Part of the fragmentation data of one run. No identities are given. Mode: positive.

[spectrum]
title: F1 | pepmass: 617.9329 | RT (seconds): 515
m/z	rel_int
89.0622	100
133.0855	88
609.4236	72
265.0601	67
607.4432	66
397.3772	64
615.9441	64
603.5152	64
615.4283	59
345.2000	58
551.3073	57
427.3479	56
173.0934	52
183.1048	52
164.1163	50
325.2676	50
378.3104	50
423.4059	49
576.3951	49
610.4258	49
131.0713	48
557.3482	48

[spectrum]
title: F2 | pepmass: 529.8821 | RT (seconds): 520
m/z	rel_int
133.0842	100
177.1156	98
166.0858	53
380.7876	53
395.2350	51
155.1753	50
117.0928	49
153.0603	48
85.1024	47
137.0836	47
149.1067	45
403.1964	45
97.1012	44
181.1492	42
395.7268	42
521.8802	41
247.2050	40
209.1154	39
521.3668	39
529.8792	39
511.3985	37
240.2439	36

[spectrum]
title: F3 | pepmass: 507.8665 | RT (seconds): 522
m/z	rel_int
156.9908	100
287.1919	95
499.3477	87
370.7263	80
235.1654	77
277.7933	75
205.1579	72
483.2967	71
374.2177	68
89.0600	67
161.0998	67
213.1704	66
373.2069	65
505.3386	65
124.0467	63
491.2570	63
265.1671	62
484.7969	62
289.0715	61
381.3348	58
489.2850	58
145.1043	57

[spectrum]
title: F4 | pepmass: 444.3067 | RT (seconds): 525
m/z	rel_int
444.3039	100
96.9248	31
97.0991	28
442.3771	28
265.9216	25
141.0948	24
292.0191	24
427.2488	22
158.9670	22
437.2325	20
297.0548	20
313.2746	20
213.1295	19
102.0561	18
237.1202	18
284.8046	18
307.1717	17
426.3725	17
400.8084	17
393.2034	17
425.3476	17
442.3402	16

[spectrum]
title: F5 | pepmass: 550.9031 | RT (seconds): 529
m/z	rel_int
214.1560	100
243.1831	61
173.1519	53
115.1108	42
93.0712	38
103.0810	38
198.1206	38
542.4930	34
548.3262	34
95.1036	33
191.1622	33
301.2050	33
447.3082	31
542.9052	31
186.1247	31
83.0825	30
188.1152	30
224.1280	30
477.4059	30
163.0739	29
265.9672	29
538.0018	29

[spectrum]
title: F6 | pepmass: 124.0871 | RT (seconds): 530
m/z	rel_int
124.0863	100
103.1395	7

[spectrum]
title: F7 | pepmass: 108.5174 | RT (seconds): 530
m/z	rel_int
91.5013	100

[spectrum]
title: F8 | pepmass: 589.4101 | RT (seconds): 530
m/z	rel_int
589.4068	100
587.4128	57
586.4354	47
587.4382	43
331.1543	39
315.1563	32
502.8594	31
335.1739	27
334.1601	27
161.0921	26
334.2037	26
168.0419	25
225.0634	25
97.0952	24
363.1859	23
527.6675	22
411.3607	22
99.1193	21
294.1871	21
424.7362	21
306.1204	21
324.2092	20

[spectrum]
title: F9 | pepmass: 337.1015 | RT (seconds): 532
m/z	rel_int
337.1025	100
326.6723	23
321.3192	20
245.0305	16
335.3343	16
290.1125	16
312.9222	16
107.9631	15
87.9125	14
139.9892	14
242.8447	14
195.0984	13
140.0669	11
335.1923	10
183.0506	9
202.1614	2

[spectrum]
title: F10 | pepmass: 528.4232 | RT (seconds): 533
m/z	rel_int
493.3908	100
209.1189	79
511.3972	34
512.4086	29
227.1278	25
125.1337	23
494.3946	23
209.1517	21
167.1070	20
191.1062	20
199.1373	20
165.0955	19
181.1167	19
275.1286	19
334.3525	19
287.1610	19
467.9100	18
499.2058	18
105.0683	17
123.1183	17
173.0958	17
210.1277	17

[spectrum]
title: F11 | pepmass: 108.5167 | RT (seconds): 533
m/z	rel_int
108.5175	100

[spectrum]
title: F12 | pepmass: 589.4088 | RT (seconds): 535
m/z	rel_int
589.4045	100
333.1580	24
587.4098	19
158.9597	16
99.0443	15
309.3150	15
149.0994	15
334.1695	15
133.0842	14
162.9166	14
153.0873	13
205.1407	13
297.2094	13
233.1182	13
317.1644	13
89.0535	12
210.0414	12
412.3651	12
429.3789	12
491.2745	12
586.5100	12
264.1678	12

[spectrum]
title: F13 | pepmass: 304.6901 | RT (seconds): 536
m/z	rel_int
139.9865	100
204.8759	90
204.0800	83
148.0864	81
197.0586	81
191.1127	80
287.2043	79
133.1071	74
98.9611	73
205.1947	73
282.8990	71
118.9674	70
271.2223	69
107.1037	67
246.1620	67
213.1296	66
293.1788	65
143.9809	63
215.8956	60
293.6829	60
228.9031	59
291.1266	58

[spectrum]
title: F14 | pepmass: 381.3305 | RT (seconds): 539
m/z	rel_int
381.3309	100
239.0559	32
309.2240	27
209.9001	26
338.9341	24
119.0866	23
98.9868	23
235.1683	22
307.0848	22
334.2330	21
235.2079	21
184.8927	19
339.2379	19
357.7773	18
247.2486	14
263.1154	14
366.1623	14
377.9299	11
379.3224	11
366.7217	10
151.1527	8

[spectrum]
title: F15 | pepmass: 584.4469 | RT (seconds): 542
m/z	rel_int
582.4020	100
582.9017	74
147.0816	70
411.3619	58
195.1045	57
167.0683	55
567.4317	54
133.0856	53
159.1199	53
96.0889	46
241.1966	46
315.1562	43
327.2838	43
147.1178	43
179.1477	41
211.1344	39
249.8685	39
131.1713	38
567.5184	37
139.1088	35
412.3654	35
582.5103	35

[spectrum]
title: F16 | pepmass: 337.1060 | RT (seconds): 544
m/z	rel_int
337.1080	100
213.1179	25
303.3131	16
141.9510	15
301.8089	15
167.1455	14
93.0328	13
335.1967	13
292.8113	12
304.8523	10
256.1771	10
321.3306	9
160.9710	2

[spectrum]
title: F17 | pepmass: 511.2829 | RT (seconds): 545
m/z	rel_int
142.9387	100
222.1532	26
469.3781	21
144.9320	21
202.1279	21
117.0927	21
158.9747	20
111.0756	19
381.3229	19
191.9077	18
209.1146	16
191.0797	16
101.0585	15
433.2968	15
509.3444	15
139.0737	15
181.9473	14
471.3959	14
214.9939	13
441.2867	12
465.3746	12
191.1099	12

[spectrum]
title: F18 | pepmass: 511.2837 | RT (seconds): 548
m/z	rel_int
142.9390	100
511.2828	24
185.9488	11
500.2828	11
129.0515	11
218.2009	10
509.3743	10
142.8123	9
168.9162	9
193.1190	9
242.0038	9
451.4135	9
218.1217	9
107.0813	8
124.0801	8
144.9393	8
224.2385	8
495.4612	8
273.2532	8
113.9605	8
125.0630	8
239.2808	8

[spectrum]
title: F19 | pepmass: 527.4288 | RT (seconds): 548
m/z	rel_int
527.4299	100
158.9119	10
142.9382	9
525.4103	8
369.3591	8
306.1699	6
475.1334	6
235.1626	5
512.2028	5
382.3375	5
300.0198	5
272.1928	5
275.1724	5
224.1344	5
269.2196	5
226.9497	5
449.3715	5
453.3627	5
361.2231	4
501.3283	4
344.7974	4
495.4081	4

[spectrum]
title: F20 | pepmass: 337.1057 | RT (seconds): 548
m/z	rel_int
337.1058	100
157.0159	41
111.0779	38
191.1982	29
232.0937	28
335.3030	27
269.9148	25
316.1496	25
217.1597	24
255.1637	23
181.9449	20
307.3711	19
184.8903	18
335.1465	17
180.9140	13
116.1205	11

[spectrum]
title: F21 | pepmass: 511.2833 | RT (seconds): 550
m/z	rel_int
142.9381	100
211.1334	95
511.2823	43
83.0517	17
133.1025	17
149.1231	17
129.0549	17
487.8041	16
324.7788	16
212.1402	16
160.9484	15
158.9697	15
509.3221	14
99.0442	14
441.2996	14
193.1202	14
465.3942	13
470.3694	13
175.1264	13
307.1511	13
287.1649	12
257.2156	12

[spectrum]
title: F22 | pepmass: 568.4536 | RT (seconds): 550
m/z	rel_int
295.1857	100
315.1566	63
164.9195	57
167.1070	49
207.1387	45
444.2988	41
183.1055	40
191.1073	40
200.8934	39
121.0428	38
151.0770	38
206.8812	38
227.1321	37
193.1104	35
289.2337	34
369.3533	34
537.9927	33
326.2961	32
542.0024	32
316.1597	31
171.1374	30
184.1124	30

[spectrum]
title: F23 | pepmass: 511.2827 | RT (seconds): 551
m/z	rel_int
142.9390	100
211.1340	22
511.2858	16
193.1259	15
213.1499	12
119.0888	12
421.1510	12
466.3896	11
495.3831	11
160.9480	11
437.3492	10
129.0581	10
309.1681	10
373.2067	10
428.8022	10
133.0681	9
509.7662	9
139.0785	9
489.8061	9
175.1119	9
444.7261	8
105.0705	8

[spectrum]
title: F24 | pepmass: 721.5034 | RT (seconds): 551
m/z	rel_int
719.5082	100
685.4294	69
327.0767	48
721.5079	46
663.4529	45
551.3254	45
495.2593	44
719.4875	43
512.3008	39
511.2690	37
718.5028	35
719.4769	34
267.1551	33
354.0158	33
381.2298	32
433.3134	31
252.2627	30
381.8317	30
141.0902	28
361.2263	28
552.9610	28
565.4680	28

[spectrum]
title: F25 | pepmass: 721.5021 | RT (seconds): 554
m/z	rel_int
721.4974	100
719.5203	71
685.4294	60
255.2328	40
719.4666	39
663.4557	38
221.1616	32
313.7462	32
507.3853	32
709.8206	31
718.5162	31
719.9407	31
183.0751	30
391.2191	29
630.4695	27
463.2971	27
240.1389	26
435.2685	26
328.0842	26
495.2648	25
533.3801	25
145.0993	25

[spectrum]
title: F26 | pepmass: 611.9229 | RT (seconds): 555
m/z	rel_int
611.9236	100
563.3919	41
177.1075	41
609.4543	37
600.9295	34
311.3073	33
144.0787	33
355.0632	32
593.4384	31
159.1426	31
603.3979	31
136.8392	30
411.3590	30
577.5193	29
214.1552	29
226.8702	29
263.1604	29
326.3101	29
609.9493	29
342.2027	28
109.0318	28
175.1288	28

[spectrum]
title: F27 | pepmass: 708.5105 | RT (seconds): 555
m/z	rel_int
663.4612	100
551.3254	98
708.5115	89
383.1406	87
665.4597	69
496.2537	64
495.2640	64
327.0737	53
299.2001	48
147.1178	45
292.8793	44
439.2057	43
552.3348	43
607.4016	42
169.0967	41
697.7701	41
264.2612	40
229.1075	39
664.4559	39
657.4930	38
440.2598	37
353.7613	37

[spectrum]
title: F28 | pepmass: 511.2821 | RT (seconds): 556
m/z	rel_int
142.9382	100
465.3683	27
385.2537	27
160.9509	25
172.1427	25
101.0625	24
144.9319	23
442.8792	22
281.9235	22
509.3308	21
508.4474	21
183.1048	20
469.3718	20
110.1035	20
440.8691	20
216.9271	20
450.1801	20
508.5819	20
504.5237	19
511.2801	18
211.1317	18
283.1766	17

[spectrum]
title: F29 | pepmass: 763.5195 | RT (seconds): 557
m/z	rel_int
101.0723	100
226.9522	77
761.4936	76
761.5388	75
683.4301	59
353.1784	54
221.1144	53
213.2311	53
213.1063	51
381.3500	51
618.6409	50
448.3261	49
155.1058	47
273.1869	47
760.4526	47
181.0822	47
208.8904	47
760.5815	47
284.2615	46
400.2237	46
511.3338	46
760.5349	46

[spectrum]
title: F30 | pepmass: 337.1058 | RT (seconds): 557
m/z	rel_int
337.1026	100
335.2149	36
190.8983	33
335.1898	33
319.2742	31
168.0359	29
316.0606	25
226.9522	24
258.8600	21
317.0014	10

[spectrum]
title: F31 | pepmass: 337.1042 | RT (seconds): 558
m/z	rel_int
337.1050	100
233.2271	24
190.9052	20
95.0821	19
268.8452	19
186.1326	19
219.2117	18
135.0058	17
278.0580	17
295.1527	15
319.2917	15
270.2734	14
335.1783	13
94.0595	8
147.8106	2
326.3674	2

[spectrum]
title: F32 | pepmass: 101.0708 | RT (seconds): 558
m/z	rel_int
101.0705	100

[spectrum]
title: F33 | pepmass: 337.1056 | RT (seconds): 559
m/z	rel_int
337.1071	100
89.0590	40
155.0265	33
319.2882	32
121.9432	29
195.1127	27
198.1791	25
142.1618	23
335.1892	19
161.0794	9

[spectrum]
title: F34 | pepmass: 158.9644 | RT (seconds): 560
m/z	rel_int
90.9761	100
92.4718	24
135.9661	13

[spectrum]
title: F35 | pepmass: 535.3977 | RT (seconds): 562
m/z	rel_int
535.3944	100
81.0241	44
101.0584	33
281.2926	31
97.1029	30
298.2584	30
533.3712	30
533.4411	30
263.0505	30
386.9016	29
161.0742	28
217.0740	28
276.8393	28
180.8894	28
368.8409	27
200.8578	27
420.8037	27
185.8885	26
371.1620	26
184.8842	25
427.4812	25
492.7066	24

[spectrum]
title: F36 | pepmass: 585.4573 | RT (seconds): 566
m/z	rel_int
411.3627	100
412.3654	24
413.3696	18
240.9067	11
412.4183	9
583.4597	9
509.3666	9
409.3466	9
109.1003	8
349.1662	8
225.1618	8
173.1509	8
249.1308	8
338.0964	8
163.1068	7
231.2339	7
208.9133	7
267.0998	7
295.8979	7
478.7531	7
162.0118	7
234.1815	7

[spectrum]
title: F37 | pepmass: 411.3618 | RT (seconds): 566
m/z	rel_int
411.3616	100
377.2808	28
107.0502	26
212.0918	23
276.9388	23
157.1028	20
251.0435	19
165.8757	18
327.0755	17
163.0992	16
405.2504	15
177.1234	14
409.3627	14
339.9302	14
267.2005	14
257.0943	13
395.3666	12
238.0917	11
317.8478	10
367.2014	9
338.3962	7

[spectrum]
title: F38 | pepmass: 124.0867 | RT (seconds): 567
m/z	rel_int
124.0873	100
117.9871	1

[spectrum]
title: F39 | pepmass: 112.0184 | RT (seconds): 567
m/z	rel_int
110.0159	100
100.1035	14

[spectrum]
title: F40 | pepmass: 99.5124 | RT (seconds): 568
m/z	rel_int
99.5123	100
97.0120	66
93.6993	48

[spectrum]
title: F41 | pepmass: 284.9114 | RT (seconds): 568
m/z	rel_int
256.8840	100
233.8987	84
243.8903	84
192.8728	66
90.9772	64
240.8789	62
261.8935	53
260.8790	48
276.7999	48
163.0713	47
216.9195	47
220.8691	47
281.7666	42
217.8922	39
267.9680	38
279.9143	36
231.8631	34
211.8805	21

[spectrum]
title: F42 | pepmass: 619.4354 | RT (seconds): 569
m/z	rel_int
619.4358	100
263.1655	41
209.0790	30
617.4444	22
216.9250	20
212.0860	18
167.1121	16
237.1172	16
354.9065	16
115.8740	16
173.1509	15
206.8725	15
177.1287	15
397.7974	15
117.0991	14
363.2096	14
133.0913	14
171.1434	14
616.4771	14
110.0597	13
127.1119	13
395.3864	13

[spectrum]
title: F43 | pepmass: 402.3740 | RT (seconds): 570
m/z	rel_int
402.3733	100
259.1703	48
190.9011	41
151.0891	39
212.9670	39
379.8336	37
335.2258	35
286.8279	35
332.8170	35
368.7612	31
150.0914	29
216.9220	27
337.3220	25
361.8271	25
173.0044	23
400.2953	20

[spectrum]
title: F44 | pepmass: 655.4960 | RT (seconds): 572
m/z	rel_int
401.2304	100
411.3637	95
402.2293	68
157.1253	36
146.1167	35
408.3863	35
101.0986	33
173.1354	32
401.6650	32
214.1234	32
281.2498	32
299.2589	32
469.3353	32
655.5023	31
143.0998	31
185.1281	30
337.2639	30
361.2605	30
352.8164	30
652.3301	30
620.5677	29
219.1767	29

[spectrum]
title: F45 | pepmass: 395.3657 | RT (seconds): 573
m/z	rel_int
395.3691	100
159.1233	39
94.0729	32
133.1026	31
135.1144	31
107.0872	30
147.1125	28
95.0880	27
145.1041	26
164.9296	26
272.1821	25
337.0990	25
185.1277	25
201.1651	24
214.9413	24
158.9645	24
160.1170	24
226.9542	24
236.2454	23
275.2705	23
171.9965	22
111.1153	22

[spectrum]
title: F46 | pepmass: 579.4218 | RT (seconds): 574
m/z	rel_int
171.1347	100
308.2943	87
577.3640	85
280.2632	81
97.0697	52
266.2458	50
579.4294	50
309.3075	48
410.6827	48
172.1399	48
314.2745	48
292.2738	47
576.4942	45
133.0817	44
352.2858	44
199.1766	44
273.2721	43
563.5096	43
342.2922	42
268.2607	41
567.8074	41
576.8864	41

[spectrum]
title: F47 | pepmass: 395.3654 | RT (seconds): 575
m/z	rel_int
395.3626	100
159.1208	42
158.9618	23
90.9790	20
165.1619	20
349.1842	19
105.0724	19
287.2721	18
226.9531	18
143.0899	17
278.0677	16
81.0778	15
289.2871	15
369.1806	15
173.1271	15
184.8869	15
227.0537	14
91.0112	14
359.7309	14
378.3313	14
137.1321	13
213.9949	13

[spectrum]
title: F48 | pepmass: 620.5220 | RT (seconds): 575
m/z	rel_int
620.5231	100
395.3685	66
123.1160	54
617.4401	48
183.1018	44
177.1232	43
189.1725	43
133.0976	36
302.8143	35
395.4491	35
168.9218	34
165.1082	34
363.2195	34
143.1089	30
398.3878	30
513.3713	29
394.2956	28
91.0928	27
171.1371	27
211.1227	27
398.9713	27
440.8768	27

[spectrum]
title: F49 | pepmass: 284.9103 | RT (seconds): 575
m/z	rel_int
90.9790	100
262.8989	96
281.8896	83
242.7953	75
261.8935	67
80.9507	65
279.9026	65
226.8740	64
253.9321	64
263.8861	58
238.8819	57
212.8913	55
216.9217	52
206.1780	51
273.9164	49
228.8937	48
244.1850	48
112.0350	46
219.0643	43
212.0828	42
279.9119	41
169.9532	40

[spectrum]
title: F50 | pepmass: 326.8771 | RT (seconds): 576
m/z	rel_int
263.8989	100
158.9658	72
215.8865	50
240.8725	49
90.9752	48
181.9470	46
214.8392	45
120.9857	44
213.1206	43
158.9920	42
261.8922	41
122.8823	38
80.9508	37
190.8926	36
246.1460	36
325.2334	36
280.9110	34
238.8773	33
304.9109	33
230.8740	32
281.8964	31
216.8896	29

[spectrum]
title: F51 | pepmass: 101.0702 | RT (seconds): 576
m/z	rel_int
101.0697	100
100.5574	41
101.1103	26

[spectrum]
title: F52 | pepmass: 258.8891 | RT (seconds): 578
m/z	rel_int
90.9774	100
187.9404	51
225.1436	46
90.9923	46
253.9068	44
253.9511	39
241.1007	28
255.8968	26
190.8761	23
257.1258	17

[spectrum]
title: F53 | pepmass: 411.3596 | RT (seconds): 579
m/z	rel_int
411.3636	100
228.0792	29
256.8643	25
85.0636	25
133.1044	24
190.9007	23
286.2217	23
348.3748	21
358.8227	21
394.2362	20
164.1567	20
200.8858	20
80.9453	19
245.1955	18
395.3540	17
320.8954	14
184.8869	14
373.8513	11
215.2501	8
107.0480	5

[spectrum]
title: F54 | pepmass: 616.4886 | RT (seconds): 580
m/z	rel_int
411.3618	100
412.3617	67
184.8842	20
323.2536	15
175.1286	14
291.2684	14
267.1220	14
395.2197	14
172.1058	13
331.1719	13
429.2995	13
446.2902	13
343.7779	13
573.2436	13
87.9871	12
277.1766	12
395.3699	12
413.3612	12
168.0820	12
191.1425	12
216.9216	12
227.1405	12

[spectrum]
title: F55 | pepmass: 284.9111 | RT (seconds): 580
m/z	rel_int
192.8835	100
188.1121	93
283.1593	91
269.2283	89
116.9763	81
256.9026	81
249.1868	79
80.9507	74
279.9098	66
251.9560	63
216.9284	60
283.1927	60
235.8939	59
251.9055	57
241.1377	56
261.8974	56
281.9029	54
210.8858	50
263.8860	43

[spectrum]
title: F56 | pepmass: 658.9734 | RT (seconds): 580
m/z	rel_int
656.5040	100
101.0952	95
115.1119	84
99.0816	68
81.0299	61
369.2666	61
455.8744	58
421.0930	57
563.3627	57
231.1941	56
175.1353	55
385.2514	54
213.1117	53
158.9643	52
249.2213	52
81.0097	52
214.1548	52
243.1785	52
133.0838	51
244.1756	51
260.8881	51
329.2645	51

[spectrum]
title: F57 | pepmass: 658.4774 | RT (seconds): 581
m/z	rel_int
269.7182	100
115.1124	99
214.1622	92
96.9189	90
195.2099	83
206.1411	83
292.2230	81
401.2366	81
397.7814	77
327.8921	76
330.7420	76
559.2001	74
619.4766	74
656.4843	74
231.1975	73
656.9477	71
215.1600	68
445.2668	68
234.2088	67
272.1954	67
427.3500	67
173.1482	65

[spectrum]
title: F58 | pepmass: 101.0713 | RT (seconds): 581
m/z	rel_int
101.0698	100
82.9411	26

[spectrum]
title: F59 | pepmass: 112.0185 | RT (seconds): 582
m/z	rel_int
101.0146	100
98.0083	85
109.0215	69

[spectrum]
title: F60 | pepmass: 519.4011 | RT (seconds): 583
m/z	rel_int
263.1620	100
519.3972	60
190.9030	27
264.1682	22
181.9447	21
217.1228	21
348.7950	21
491.3097	20
216.9309	19
211.0423	18
263.1928	17
309.1996	17
382.7646	17
452.1057	17
226.9480	16
327.2484	16
485.0813	16
147.9994	16
225.1799	16
282.8089	15
221.1500	15
158.9622	13

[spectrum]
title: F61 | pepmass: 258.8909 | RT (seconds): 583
m/z	rel_int
90.9767	100
213.0165	24
205.1521	21
103.0124	21
143.9834	18
253.9041	17
167.0968	17
254.9061	17

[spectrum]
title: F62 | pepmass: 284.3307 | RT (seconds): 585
m/z	rel_int
284.3346	100
279.9055	30
216.9258	29
256.8904	25
182.0519	22
251.9124	21
133.9731	19
173.0097	16
90.9905	16
238.8900	13
267.8900	12
228.8971	11
236.1204	11
243.8811	11
280.7465	10
116.9701	5

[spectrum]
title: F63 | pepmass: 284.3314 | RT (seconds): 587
m/z	rel_int
284.3330	100
272.2512	32
261.8969	27
279.9028	27
207.1500	25
261.9203	24
97.1030	24
221.8747	21
256.8968	21
244.8910	20
238.8745	20
281.9038	19
199.0309	18
282.2874	17
263.8865	14
203.8812	14
209.0858	12
268.1469	11
268.8440	11
210.8891	9

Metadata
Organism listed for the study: Homo sapiens
Acquired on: maXis
Preparation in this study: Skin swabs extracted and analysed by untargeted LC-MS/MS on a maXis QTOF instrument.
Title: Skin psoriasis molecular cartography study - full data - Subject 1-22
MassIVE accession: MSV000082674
